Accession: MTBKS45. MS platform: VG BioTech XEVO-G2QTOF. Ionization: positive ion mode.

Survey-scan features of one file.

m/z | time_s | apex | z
170.101 | 754 | 3.8e2 | -
245.115 | 754 | 3.7e2 | -
85.078 | 754 | 6.0e2 | -
186.150 | 754 | 4.5e2 | -
273.167 | 755 | 7.9e2 | 1
382.314 | 755 | 4.4e2 | -
290.079 | 755 | 3.7e2 | -
207.160 | 755 | 4.9e2 | -
171.185 | 755 | 5.2e2 | -
200.201 | 755 | 3.9e2 | -
190.957 | 755 | 5.5e2 | -
171.148 | 755 | 4.5e2 | -
206.019 | 755 | 3.7e2 | -
112.088 | 755 | 4.5e2 | -
190.989 | 755 | 8.4e2 | -
171.187 | 755 | 3.5e2 | -
88.076 | 756 | 4.9e2 | -
192.986 | 756 | 3.7e2 | -
236.028 | 756 | 6.1e2 | -
205.041 | 756 | 4.8e2 | -
171.185 | 756 | 3.5e2 | -
204.020 | 756 | 7.4e2 | -
427.382 | 756 | 4.2e2 | -
147.982 | 756 | 5.7e2 | -
101.068 | 756 | 4.1e2 | -
207.162 | 757 | 5.9e2 | -
192.989 | 757 | 3.5e2 | -
147.930 | 757 | 3.5e2 | -
171.188 | 757 | 3.8e2 | -
200.202 | 757 | 3.6e2 | -
85.077 | 757 | 4.2e2 | -
103.132 | 758 | 6.5e2 | -
207.158 | 758 | 3.6e2 | -
338.345 | 758 | 3.8e2 | -
188.958 | 759 | 4.7e2 | -
158.097 | 760 | 3.7e2 | -
171.149 | 760 | 4.5e2 | -
139.124 | 760 | 3.6e2 | -
764.544 | 761 | 4.0e2 | -
104.109 | 761 | 3.7e2 | -
145.986 | 762 | 4.5e2 | -
124.087 | 762 | 3.8e2 | -
750.522 | 762 | 4.5e2 | -
190.956 | 763 | 3.5e2 | -
251.185 | 763 | 5.3e2 | -
252.218 | 763 | 4.1e2 | -
382.317 | 763 | 6.2e2 | 1
338.342 | 764 | 5.2e2 | -
215.129 | 764 | 3.8e2 | -
234.011 | 765 | 3.4e2 | -
147.931 | 765 | 4.9e2 | -
252.219 | 765 | 5.6e2 | -
188.958 | 765 | 4.3e2 | -
245.116 | 765 | 3.5e2 | -
170.097 | 765 | 4.1e2 | -
251.185 | 765 | 6.7e2 | -
158.093 | 765 | 3.3e2 | -
259.153 | 765 | 4.8e2 | -
101.072 | 765 | 8.6e2 | -
149.931 | 765 | 5.3e2 | -
301.161 | 766 | 4.1e2 | -
147.932 | 766 | 4.4e2 | -
190.957 | 766 | 4.0e2 | -
245.119 | 766 | 6.2e2 | -
252.216 | 766 | 5.1e2 | -
204.019 | 766 | 4.1e2 | -
236.030 | 766 | 3.5e2 | -
171.025 | 767 | 5.2e2 | -
288.903 | 767 | 4.9e2 | -
226.014 | 767 | 6.3e2 | -
285.911 | 767 | 6.2e2 | -
165.992 | 767 | 4.1e2 | -
195.124 | 767 | 7.9e2 | -
213.018 | 767 | 7.1e2 | -
148.040 | 767 | 7.1e2 | -
947.526 | 767 | 5.9e2 | -
127.968 | 767 | 5.9e2 | -
259.024 | 767 | 5.6e2 | -
217.107 | 767 | 5.3e2 | -
228.009 | 767 | 3.9e2 | -
382.927 | 767 | 3.9e2 | -
427.078 | 767 | 3.9e2 | -
342.263 | 767 | 3.6e2 | -
184.019 | 767 | 3.5e2 | -
490.818 | 767 | 8.3e2 | -
128.521 | 767 | 4.8e2 | -
295.882 | 767 | 4.7e2 | -
926.577 | 767 | 4.2e2 | -
121.039 | 767 | 3.9e2 | -
486.823 | 767 | 3.5e2 | -
546.976 | 767 | 3.4e2 | -
110.008 | 767 | 3.4e2 | -
200.025 | 767 | 8.4e2 | -
127.039 | 767 | 6.2e2 | -
778.535 | 767 | 5.7e2 | -
631.333 | 767 | 5.0e2 | -
399.045 | 767 | 4.7e2 | -
110.011 | 767 | 4.0e2 | -
299.203 | 767 | 3.8e2 | -
732.564 | 767 | 3.5e2 | -
341.902 | 767 | 6.0e2 | -
524.370 | 767 | 5.8e2 | -
399.038 | 767 | 5.6e2 | -
145.052 | 767 | 5.3e2 | -
236.991 | 767 | 4.7e2 | -
239.238 | 767 | 4.0e2 | -
311.259 | 767 | 4.0e2 | -
179.996 | 767 | 3.6e2 | -
578.283 | 767 | 3.4e2 | -
304.895 | 767 | 8.7e2 | -
484.242 | 767 | 8.1e2 | 2
138.976 | 767 | 7.3e2 | -
201.025 | 767 | 5.8e2 | -
191.021 | 767 | 5.6e2 | -
151.020 | 767 | 5.2e2 | -
218.982 | 767 | 5.0e2 | -
92.497 | 767 | 5.0e2 | -
644.286 | 767 | 3.8e2 | -
330.896 | 767 | 3.7e2 | -
149.038 | 767 | 3.5e2 | -
313.906 | 767 | 8.6e2 | 1
354.933 | 767 | 7.1e2 | -
171.022 | 767 | 5.2e2 | -
551.501 | 767 | 4.8e2 | -
211.533 | 767 | 4.5e2 | -
315.931 | 767 | 4.5e2 | -
176.971 | 767 | 4.4e2 | -
564.756 | 767 | 3.4e2 | -
394.749 | 767 | 3.4e2 | -
151.036 | 767 | 7.3e2 | -
128.524 | 767 | 6.1e2 | -
94.046 | 767 | 6.1e2 | -
169.010 | 767 | 6.0e2 | -
334.907 | 767 | 5.9e2 | 1
498.761 | 767 | 5.8e2 | -
165.989 | 767 | 5.5e2 | -
394.744 | 767 | 3.8e2 | -
160.982 | 767 | 3.7e2 | -
575.502 | 768 | 7.6e2 | -
274.903 | 768 | 4.9e2 | -
490.814 | 768 | 4.5e2 | -
245.885 | 768 | 3.7e2 | -
202.997 | 768 | 3.4e2 | -
69.994 | 768 | 3.4e2 | -
132.532 | 768 | 8.6e2 | -
564.771 | 768 | 8.1e2 | -
250.863 | 768 | 7.6e2 | -
332.917 | 768 | 7.4e2 | -
144.959 | 768 | 7.1e2 | -
288.893 | 768 | 6.0e2 | -
659.368 | 768 | 5.9e2 | -
100.958 | 768 | 5.5e2 | -
273.895 | 768 | 5.5e2 | -
292.888 | 768 | 4.1e2 | -
330.892 | 768 | 4.0e2 | -
315.928 | 768 | 3.8e2 | -
93.503 | 768 | 3.4e2 | -
265.890 | 768 | 3.4e2 | -
158.095 | 768 | 5.6e2 | -
200.028 | 768 | 5.6e2 | -
343.930 | 768 | 4.9e2 | -
263.895 | 768 | 4.6e2 | -
89.009 | 768 | 8.7e2 | -
252.858 | 768 | 5.3e2 | -
498.756 | 768 | 4.8e2 | -
103.958 | 768 | 3.5e2 | -
158.987 | 768 | 7.6e2 | -
306.893 | 768 | 7.5e2 | -
117.960 | 768 | 7.1e2 | -
180.006 | 768 | 5.7e2 | -
258.914 | 768 | 5.5e2 | -
174.958 | 768 | 4.9e2 | -
285.910 | 768 | 3.7e2 | -
306.895 | 768 | 7.4e2 | -
81.521 | 768 | 5.5e2 | -
585.458 | 768 | 3.8e2 | -
113.519 | 768 | 7.7e2 | -
313.907 | 768 | 6.2e2 | -
575.510 | 768 | 6.0e2 | 1
148.973 | 768 | 5.1e2 | -
160.985 | 769 | 5.1e2 | -
498.264 | 769 | 4.2e2 | -
524.362 | 769 | 3.8e2 | -
577.520 | 769 | 5.0e2 | -
168.000 | 769 | 3.8e2 | -
153.996 | 769 | 4.4e2 | -
551.507 | 769 | 4.2e2 | -
200.023 | 769 | 3.8e2 | -
146.981 | 769 | 6.4e2 | -
199.989 | 769 | 5.4e2 | -
145.932 | 769 | 3.6e2 | -
139.964 | 769 | 3.5e2 | -
181.987 | 769 | 4.8e2 | -
108.024 | 769 | 3.7e2 | -
179.998 | 770 | 4.3e2 | -
299.889 | 770 | 7.6e2 | -
142.984 | 770 | 5.1e2 | -
91.010 | 770 | 3.7e2 | -
153.960 | 770 | 8.5e2 | -
258.886 | 770 | 5.7e2 | -
181.991 | 770 | 3.7e2 | -
168.000 | 770 | 4.9e2 | -
138.972 | 770 | 3.8e2 | -
179.990 | 771 | 4.2e2 | -
201.979 | 771 | 4.0e2 | -
242.888 | 771 | 3.8e2 | -
254.913 | 771 | 3.6e2 | -
138.993 | 771 | 3.7e2 | -
125.963 | 771 | 4.5e2 | -
180.992 | 771 | 4.3e2 | -
108.962 | 772 | 6.6e2 | -
270.886 | 772 | 5.0e2 | -
300.897 | 772 | 5.9e2 | -
271.893 | 773 | 3.6e2 | -
142.990 | 773 | 3.6e2 | -
183.966 | 773 | 5.1e2 | -
127.970 | 773 | 4.2e2 | -
299.891 | 773 | 7.4e2 | -
153.983 | 773 | 6.7e2 | -
146.975 | 773 | 5.5e2 | -
174.952 | 773 | 3.9e2 | -
88.509 | 773 | 4.8e2 | -
213.890 | 773 | 4.5e2 | -
304.890 | 773 | 4.1e2 | -
143.958 | 773 | 7.5e2 | -
200.974 | 773 | 4.1e2 | -
186.980 | 773 | 5.1e2 | -
304.894 | 774 | 4.5e2 | -
242.880 | 774 | 3.8e2 | -
114.966 | 774 | 3.5e2 | -
140.997 | 774 | 5.2e2 | -
155.994 | 774 | 4.6e2 | -
283.914 | 774 | 4.4e2 | -
167.986 | 774 | 4.3e2 | -
152.995 | 774 | 3.5e2 | -
138.995 | 774 | 5.7e2 | -
170.974 | 774 | 3.7e2 | -
111.970 | 774 | 4.1e2 | -
145.985 | 774 | 3.7e2 | -
243.890 | 774 | 3.3e2 | -
187.959 | 774 | 7.7e2 | -
127.968 | 774 | 5.8e2 | -
146.978 | 774 | 3.8e2 | -
148.473 | 774 | 5.2e2 | -
167.982 | 774 | 4.9e2 | -
201.008 | 774 | 3.6e2 | -
131.931 | 774 | 5.2e2 | -
148.971 | 774 | 3.9e2 | -
141.986 | 775 | 5.5e2 | -
131.968 | 775 | 4.6e2 | -
126.957 | 775 | 4.4e2 | -
167.987 | 775 | 4.8e2 | -
129.954 | 775 | 4.3e2 | -
172.997 | 775 | 3.9e2 | -
275.858 | 775 | 3.6e2 | -
126.955 | 775 | 3.6e2 | -
293.857 | 775 | 3.4e2 | -
256.893 | 775 | 4.0e2 | -
125.963 | 775 | 3.9e2 | -
315.886 | 775 | 3.7e2 | -
91.503 | 775 | 4.4e2 | -
160.952 | 775 | 5.0e2 | -
227.984 | 775 | 4.2e2 | -
358.808 | 775 | 3.9e2 | -
280.917 | 775 | 6.4e2 | -
227.980 | 775 | 4.5e2 | -
139.471 | 776 | 5.0e2 | -
313.813 | 776 | 7.0e2 | -
212.880 | 776 | 4.6e2 | -
396.734 | 776 | 4.3e2 | -
245.857 | 776 | 3.8e2 | -
203.971 | 776 | 7.3e2 | -
256.888 | 776 | 5.7e2 | -
251.914 | 776 | 3.9e2 | -
159.984 | 776 | 3.6e2 | 2
370.836 | 776 | 8.6e2 | -
128.971 | 776 | 8.5e2 | -
425.765 | 776 | 7.4e2 | -
354.836 | 776 | 7.1e2 | -
153.959 | 776 | 5.1e2 | -
203.974 | 776 | 4.8e2 | -
217.857 | 776 | 4.5e2 | -
252.922 | 776 | 4.0e2 | -
299.890 | 776 | 3.4e2 | 1
114.973 | 776 | 4.2e2 | -
130.010 | 776 | 3.5e2 | -
154.960 | 776 | 3.8e2 | -
138.989 | 776 | 4.8e2 | -
230.891 | 776 | 4.0e2 | -
353.827 | 777 | 5.6e2 | -
124.956 | 777 | 4.3e2 | -
127.966 | 777 | 4.1e2 | -
153.962 | 777 | 3.7e2 | -
88.510 | 777 | 3.7e2 | -
197.933 | 777 | 4.2e2 | -
152.996 | 777 | 4.0e2 | -
256.893 | 777 | 6.5e2 | -
255.920 | 777 | 4.4e2 | -
212.883 | 777 | 3.7e2 | -
153.011 | 777 | 6.0e2 | -
160.962 | 777 | 5.9e2 | -
131.968 | 777 | 7.0e2 | -
90.503 | 777 | 6.6e2 | -
127.969 | 777 | 6.3e2 | -
127.458 | 777 | 3.8e2 | -
88.509 | 777 | 4.4e2 | -
172.995 | 777 | 4.1e2 | -
262.857 | 778 | 4.0e2 | -
217.861 | 778 | 4.0e2 | -
155.975 | 778 | 4.7e2 | -
358.814 | 778 | 4.6e2 | 1
170.980 | 778 | 4.5e2 | -
140.965 | 778 | 3.8e2 | -
184.962 | 778 | 7.6e2 | -
370.838 | 778 | 5.7e2 | -
453.784 | 778 | 5.1e2 | -
276.898 | 778 | 3.8e2 | -
213.891 | 778 | 8.2e2 | -
124.957 | 778 | 3.9e2 | -
134.478 | 778 | 3.6e2 | -
270.887 | 778 | 7.1e2 | -
186.980 | 778 | 4.4e2 | -
129.953 | 778 | 3.8e2 | -
148.473 | 778 | 6.9e2 | -
89.939 | 778 | 4.8e2 | -
228.933 | 778 | 3.5e2 | -
304.890 | 778 | 6.9e2 | -
301.889 | 778 | 4.8e2 | -
152.996 | 778 | 4.1e2 | -
91.505 | 778 | 4.0e2 | -
126.957 | 779 | 6.1e2 | -
186.988 | 779 | 3.5e2 | -
114.966 | 779 | 7.9e2 | -
270.890 | 779 | 6.9e2 | -
131.963 | 779 | 3.5e2 | -
138.989 | 779 | 3.5e2 | -
299.913 | 780 | 4.9e2 | -
90.009 | 780 | 8.3e2 | -
200.992 | 780 | 5.9e2 | -
146.974 | 780 | 6.5e2 | -
137.964 | 780 | 4.3e2 | -
145.983 | 780 | 3.8e2 | -
131.970 | 780 | 7.5e2 | -
304.894 | 780 | 5.7e2 | 1
127.458 | 780 | 4.9e2 | -
228.934 | 780 | 4.7e2 | -
259.895 | 780 | 4.4e2 | -
90.006 | 781 | 8.0e2 | -
131.969 | 781 | 7.9e2 | -
89.941 | 781 | 5.0e2 | -
276.900 | 781 | 4.1e2 | -
239.892 | 781 | 3.7e2 | -
155.993 | 781 | 3.7e2 | -
271.892 | 781 | 3.6e2 | -
299.915 | 781 | 4.0e2 | -
408.789 | 781 | 7.9e2 | -
158.004 | 781 | 5.7e2 | -
169.997 | 781 | 3.6e2 | -
145.957 | 781 | 3.6e2 | -
281.387 | 781 | 5.8e2 | 2
494.801 | 781 | 5.3e2 | -
88.510 | 781 | 5.1e2 | -
138.993 | 781 | 4.7e2 | -
111.970 | 782 | 6.6e2 | -
195.995 | 782 | 5.1e2 | -
263.865 | 782 | 4.7e2 | -
260.872 | 782 | 5.3e2 | -
146.976 | 782 | 4.6e2 | -
200.992 | 782 | 4.3e2 | -
266.881 | 782 | 3.5e2 | -
127.968 | 782 | 4.8e2 | -
271.896 | 782 | 3.4e2 | -
201.009 | 782 | 4.3e2 | -
276.896 | 782 | 7.6e2 | -
208.421 | 782 | 6.1e2 | -
137.965 | 782 | 4.1e2 | -
160.964 | 783 | 5.8e2 | -
256.892 | 783 | 4.5e2 | -
163.942 | 783 | 4.5e2 | -
172.994 | 783 | 3.9e2 | -
148.976 | 783 | 4.0e2 | -
299.910 | 783 | 3.8e2 | -
155.972 | 783 | 3.7e2 | -
88.511 | 784 | 3.9e2 | -
172.998 | 784 | 3.4e2 | -
126.958 | 784 | 5.4e2 | -
90.504 | 784 | 5.3e2 | -
135.946 | 784 | 4.8e2 | -
127.457 | 784 | 4.7e2 | -
97.959 | 784 | 4.0e2 | -
260.873 | 784 | 6.0e2 | -
146.972 | 784 | 5.2e2 | -
184.965 | 784 | 5.0e2 | -
256.891 | 784 | 4.6e2 | 1
276.897 | 784 | 8.7e2 | -
246.865 | 784 | 6.7e2 | -
195.995 | 784 | 5.2e2 | -
155.006 | 784 | 4.5e2 | -
184.957 | 784 | 4.3e2 | -
183.988 | 784 | 6.2e2 | -
